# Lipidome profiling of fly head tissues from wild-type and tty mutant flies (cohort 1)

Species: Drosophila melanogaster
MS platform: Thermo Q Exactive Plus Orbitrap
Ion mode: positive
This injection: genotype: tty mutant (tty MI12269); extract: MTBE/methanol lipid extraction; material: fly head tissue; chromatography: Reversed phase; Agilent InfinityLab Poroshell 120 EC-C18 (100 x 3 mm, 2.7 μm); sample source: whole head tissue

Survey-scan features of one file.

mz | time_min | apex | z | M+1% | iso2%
430.259 | 8.20 | 1.6e6 | 1 | 28 | -
365.136 | 8.20 | 1.4e6 | - | - | -
372.311 | 8.20 | 1.2e6 | 1 | 22 | -
590.390 | 8.24 | 7.0e5 | 1 | 33 | 7
708.489 | 8.25 | 2.2e6 | 1 | 38 | -
664.463 | 8.32 | 2.3e6 | 1 | 39 | 9
620.436 | 8.33 | 2.5e6 | 1 | 35 | -
337.273 | 8.40 | 7.2e5 | - | - | -
576.410 | 8.40 | 2.5e6 | 1 | 32 | 6
308.279 | 8.40 | 1.0e6 | - | - | -
500.371 | 8.40 | 9.6e5 | 1 | 32 | 4
486.355 | 8.40 | 9.3e5 | 1 | 25 | -
398.326 | 8.43 | 2.3e6 | - | - | -
532.384 | 8.45 | 1.8e6 | - | - | -
399.250 | 8.46 | 4.7e6 | - | - | -
745.424 | 8.46 | 1.7e6 | - | - | -
597.303 | 8.46 | 9.6e5 | - | - | -
406.280 | 8.49 | 1.1e7 | 1 | 22 | 3
744.422 | 8.49 | 7.1e6 | - | - | -
361.222 | 8.50 | 2.8e8 | 1 | 21 | -
378.248 | 8.50 | 1.1e8 | 1 | 20 | 2
399.178 | 8.50 | 3.1e6 | - | - | -
738.463 | 8.50 | 2.7e6 | 1 | 38 | 10
400.254 | 8.50 | 1.1e6 | - | - | -
464.349 | 8.50 | 8.0e5 | - | - | -
448.327 | 8.53 | 2.9e7 | 1 | 24 | -
383.203 | 8.53 | 2.5e7 | 1 | 19 | -
743.418 | 8.53 | 1.8e7 | - | - | -
363.227 | 8.53 | 6.4e6 | 1 | 14 | 2
434.311 | 8.53 | 3.9e6 | - | - | -
392.264 | 8.53 | 1.2e6 | - | - | -
420.295 | 8.53 | 7.7e5 | - | - | -
462.342 | 8.53 | 1.9e7 | 1 | 29 | -
488.358 | 8.53 | 1.6e6 | - | - | -
400.181 | 8.53 | 7.0e5 | - | - | -
435.314 | 8.56 | 9.8e5 | 1 | 16 | -
450.333 | 8.56 | 9.5e5 | - | - | -
522.282 | 8.58 | 1.1e6 | 1 | 27 | 4
468.308 | 8.59 | 1.1e6 | 1 | 29 | -
444.332 | 8.63 | 8.3e5 | - | - | -
476.277 | 8.64 | 2.0e6 | 1 | 29 | 5
426.261 | 8.68 | 1.9e6 | 1 | 24 | 2
424.342 | 8.77 | 5.0e6 | 1 | 27 | -
494.324 | 8.81 | 3.9e6 | 1 | 27 | 5
599.319 | 8.91 | 7.3e5 | 1 | 31 | -
452.277 | 8.91 | 1.0e7 | 1 | 25 | 3
474.259 | 8.92 | 1.3e6 | 1 | 25 | -
505.356 | 8.96 | 5.7e6 | - | - | -
785.429 | 8.98 | 1.1e6 | - | - | -
403.233 | 8.99 | 2.8e8 | 1 | 22 | 3
329.159 | 8.99 | 3.9e7 | 1 | 18 | -
490.337 | 8.99 | 2.8e7 | 1 | 28 | 4
504.353 | 8.99 | 2.1e7 | - | - | -
425.214 | 8.99 | 1.6e7 | - | - | -
448.290 | 8.99 | 9.9e6 | 1 | 24 | -
400.343 | 8.99 | 7.5e6 | - | - | -
827.439 | 8.99 | 5.6e6 | 1 | 44 | 11
476.322 | 8.99 | 3.6e6 | - | - | -
441.188 | 8.99 | 2.5e6 | - | - | -
524.298 | 8.99 | 1.4e6 | - | - | -
434.274 | 8.99 | 1.1e6 | - | - | -
506.359 | 8.99 | 9.7e5 | 1 | 16 | -
343.211 | 9.00 | 7.3e5 | - | - | -
462.306 | 9.00 | 7.0e5 | 1 | 34 | -
420.259 | 9.01 | 2.0e6 | - | - | -
426.217 | 9.02 | 3.2e6 | - | - | -
477.325 | 9.02 | 9.8e5 | 1 | 19 | -
401.346 | 9.03 | 1.7e6 | 1 | 12 | -
301.237 | 9.10 | 1.1e6 | - | - | -
520.340 | 9.11 | 5.6e6 | 1 | 33 | -
304.248 | 9.11 | 2.7e6 | 1 | 17 | -
478.293 | 9.22 | 1.6e7 | 1 | 26 | -
426.358 | 9.22 | 8.3e6 | 1 | 28 | -
500.275 | 9.22 | 1.9e6 | 1 | 28 | -
496.340 | 9.43 | 4.7e6 | 1 | 28 | 4
336.326 | 9.46 | 2.5e6 | 1 | 23 | -
476.275 | 9.54 | 3.1e6 | 1 | 21 | -
353.175 | 9.54 | 1.1e6 | - | - | -
375.156 | 9.54 | 9.1e5 | 1 | 25 | -
454.293 | 9.55 | 2.3e7 | 1 | 24 | 3
370.201 | 9.55 | 4.0e6 | 1 | 24 | -
551.381 | 9.62 | 7.0e5 | 1 | 30 | -
529.399 | 9.63 | 5.8e6 | 1 | 28 | 5
522.355 | 9.63 | 3.6e6 | 1 | 29 | 5
303.253 | 9.66 | 1.0e6 | 1 | 21 | -
325.235 | 9.68 | 7.9e5 | 1 | 19 | -
343.211 | 9.68 | 3.7e6 | - | - | -
450.277 | 9.70 | 8.5e5 | 1 | 28 | -
464.292 | 9.70 | 8.5e5 | 1 | 34 | 5
352.321 | 9.71 | 2.2e6 | 1 | 27 | 3
344.215 | 9.72 | 7.6e5 | 1 | 10 | -
353.269 | 9.73 | 8.0e5 | 1 | 22 | -
487.352 | 9.75 | 8.8e5 | 1 | 27 | -
480.309 | 9.77 | 2.0e7 | 1 | 26 | 4
337.156 | 9.77 | 1.1e6 | 1 | 26 | -
315.174 | 9.78 | 1.7e7 | 1 | 25 | 3
502.290 | 9.78 | 2.6e6 | 1 | 27 | 4
360.232 | 9.79 | 1.1e6 | 1 | 27 | 5
428.374 | 9.87 | 2.0e6 | 1 | 27 | -
329.269 | 9.88 | 1.5e6 | 1 | 22 | -
